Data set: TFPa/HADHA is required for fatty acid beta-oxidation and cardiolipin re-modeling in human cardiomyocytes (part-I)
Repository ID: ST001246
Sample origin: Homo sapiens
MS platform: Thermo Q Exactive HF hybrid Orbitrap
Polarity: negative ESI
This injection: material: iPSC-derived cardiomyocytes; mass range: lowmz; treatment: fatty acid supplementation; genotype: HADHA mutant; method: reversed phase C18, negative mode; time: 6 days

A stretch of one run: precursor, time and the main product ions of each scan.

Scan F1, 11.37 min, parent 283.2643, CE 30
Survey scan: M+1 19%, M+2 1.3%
- 283.192 / 1
- 283.204 / 1
- 283.264 / 100
- 283.340 / 1

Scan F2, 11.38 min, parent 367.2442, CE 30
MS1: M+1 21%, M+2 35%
- 102.057 / 20
- 174.836 / 22
- 202.987 / 33
- 216.947 / 100
- 217.003 / 34
- 231.927 / 26

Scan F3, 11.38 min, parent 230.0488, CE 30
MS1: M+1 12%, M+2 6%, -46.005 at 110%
- 78.562 / 48
- 95.135 / 44
- 184.042 / 100
- 220.649 / 85

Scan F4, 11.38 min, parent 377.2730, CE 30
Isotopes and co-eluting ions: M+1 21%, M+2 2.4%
- 78.992 / 56
- 98.583 / 71
- 123.983 / 61
- 126.721 / 58
- 202.218 / 86
- 219.395 / 100
- 219.415 / 75
- 220.602 / 57

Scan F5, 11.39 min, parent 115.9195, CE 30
- 89.014 / 6
- 99.925 / 23
- 107.104 / 3
- 115.920 / 100

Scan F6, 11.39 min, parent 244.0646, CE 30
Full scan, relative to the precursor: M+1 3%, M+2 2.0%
- 100.932 / 37
- 115.920 / 100
- 116.927 / 6
- 158.975 / 36
- 166.032 / 15
- 184.043 / 90
- 217.900 / 8

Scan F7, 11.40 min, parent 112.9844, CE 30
- 91.473 / 100

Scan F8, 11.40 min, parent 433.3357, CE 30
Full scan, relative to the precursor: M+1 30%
- 103.856 / 84
- 159.991 / 86
- 304.245 / 97
- 331.266 / 100
- 344.216 / 83

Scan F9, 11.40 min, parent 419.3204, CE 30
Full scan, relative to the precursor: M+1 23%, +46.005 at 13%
- 75.589 / 13
- 104.953 / 18
- 212.471 / 13
- 213.471 / 100
- 234.484 / 15
- 255.232 / 18
- 257.670 / 13
- 304.251 / 17

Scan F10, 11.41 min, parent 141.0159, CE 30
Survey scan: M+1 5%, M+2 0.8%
- 70.401 / 86
- 138.472 / 100

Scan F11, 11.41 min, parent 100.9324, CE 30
- 99.925 / 50
- 100.932 / 100

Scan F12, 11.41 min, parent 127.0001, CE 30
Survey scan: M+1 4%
- 77.667 / 96
- 96.052 / 94
- 102.575 / 88
- 103.252 / 100

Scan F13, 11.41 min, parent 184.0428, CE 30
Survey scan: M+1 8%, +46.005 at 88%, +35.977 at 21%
- 76.969 / 5
- 94.980 / 4
- 164.016 / 1
- 166.032 / 14
- 182.028 / 2
- 184.043 / 100

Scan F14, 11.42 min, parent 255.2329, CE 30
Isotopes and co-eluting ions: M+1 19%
- 255.168 / 1
- 255.233 / 100
- 255.316 / 1

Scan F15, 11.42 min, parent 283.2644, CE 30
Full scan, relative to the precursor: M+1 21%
- 213.073 / 1
- 283.264 / 100

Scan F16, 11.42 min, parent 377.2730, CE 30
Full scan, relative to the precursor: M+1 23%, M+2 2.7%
- 88.583 / 37
- 107.663 / 44
- 114.951 / 54
- 171.326 / 48
- 195.284 / 46
- 219.403 / 100

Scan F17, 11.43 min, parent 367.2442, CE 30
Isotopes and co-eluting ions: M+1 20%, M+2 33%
- 201.081 / 50
- 202.987 / 100
- 338.091 / 46
- 353.146 / 47

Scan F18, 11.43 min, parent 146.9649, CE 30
- 76.016 / 86
- 93.878 / 67
- 104.969 / 81
- 105.862 / 100
- 105.973 / 81
- 136.022 / 82
- 136.155 / 96
- 146.965 / 90

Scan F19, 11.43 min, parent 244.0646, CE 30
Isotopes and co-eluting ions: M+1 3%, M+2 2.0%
- 100.932 / 43
- 115.920 / 100
- 116.927 / 4
- 158.975 / 33
- 166.032 / 8
- 184.043 / 66
- 217.901 / 9

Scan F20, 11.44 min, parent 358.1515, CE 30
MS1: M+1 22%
- 166.032 / 25
- 184.043 / 100
- 298.130 / 75

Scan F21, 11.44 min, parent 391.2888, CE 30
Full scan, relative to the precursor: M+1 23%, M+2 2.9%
- 89.099 / 11
- 139.111 / 11
- 304.248 / 15
- 331.267 / 100

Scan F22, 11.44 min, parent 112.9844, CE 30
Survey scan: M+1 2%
- 108.465 / 100

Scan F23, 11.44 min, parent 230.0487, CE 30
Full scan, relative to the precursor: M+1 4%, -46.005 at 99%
- 83.184 / 53
- 142.584 / 60
- 145.246 / 49
- 176.569 / 50
- 184.043 / 100
- 217.251 / 51
- 220.652 / 67

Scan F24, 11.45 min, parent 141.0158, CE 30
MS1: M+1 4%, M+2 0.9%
- 80.188 / 81
- 98.334 / 95
- 132.831 / 100

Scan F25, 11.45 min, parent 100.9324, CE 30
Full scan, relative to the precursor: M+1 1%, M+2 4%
- 99.925 / 50
- 100.912 / 1
- 100.932 / 100

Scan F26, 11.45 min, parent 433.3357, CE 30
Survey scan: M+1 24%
- 73.005 / 50
- 79.023 / 50
- 230.041 / 68
- 283.264 / 79
- 331.269 / 85
- 373.314 / 100
- 399.977 / 68

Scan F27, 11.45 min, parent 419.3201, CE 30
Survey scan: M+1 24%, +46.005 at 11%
- 106.099 / 68
- 113.058 / 65
- 141.016 / 71
- 209.023 / 80
- 359.300 / 100

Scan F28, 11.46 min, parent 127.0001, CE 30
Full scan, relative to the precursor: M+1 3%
- 72.985 / 90
- 78.289 / 88
- 101.308 / 100

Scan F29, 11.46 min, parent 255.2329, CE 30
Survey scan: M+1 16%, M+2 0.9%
- 213.454 / 1
- 255.233 / 100

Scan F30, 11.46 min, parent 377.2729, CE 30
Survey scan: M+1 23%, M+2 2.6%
- 113.702 / 16
- 122.653 / 16
- 181.081 / 14
- 213.063 / 63
- 213.088 / 100
